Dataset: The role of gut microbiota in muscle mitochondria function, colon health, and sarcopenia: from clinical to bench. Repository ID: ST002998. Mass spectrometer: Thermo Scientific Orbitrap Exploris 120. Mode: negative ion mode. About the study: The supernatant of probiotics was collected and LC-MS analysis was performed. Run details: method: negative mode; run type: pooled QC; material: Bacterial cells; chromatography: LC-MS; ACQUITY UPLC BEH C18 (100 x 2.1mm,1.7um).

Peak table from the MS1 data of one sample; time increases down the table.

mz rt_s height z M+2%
380.1 173 1.2e5 - -
489.2 173 1.0e5 - -
110.0 173 9.0e4 - -
347.1 174 9.6e5 - -
556.3 174 7.8e5 1 -
323.1 174 7.0e5 - -
501.3 174 6.1e5 - -
526.3 174 4.4e5 - -
313.2 174 4.1e5 - -
601.3 174 3.0e5 - -
577.3 174 2.8e5 - -
423.2 174 1.9e5 - -
1098.6 175 2.5e6 1 20
527.2 175 1.3e6 - -
391.1 175 1.3e6 - -
172.1 175 6.9e5 - -
121.0 175 2.3e5 - -
447.2 176 2.4e6 - -
302.1 176 2.2e6 - -
409.2 176 2.1e6 1 -
370.2 176 2.1e6 1 -
218.1 176 1.9e6 - -
388.2 176 1.3e6 - -
338.2 176 1.2e6 - -
349.2 176 1.1e6 - -
341.1 176 1.0e6 - -
454.2 176 9.3e5 - -
512.3 176 6.3e5 - -
428.2 176 5.9e5 - -
286.1 176 5.6e5 - -
480.2 176 5.1e5 - -
192.0 176 3.8e5 - -
574.3 176 2.6e6 1 -
652.4 176 2.1e6 1 -
253.1 176 1.9e6 - -
585.3 176 1.9e6 - -
359.2 176 1.7e6 - -
645.3 176 1.7e6 - -
478.2 176 1.7e6 1 -
407.2 176 1.5e6 - -
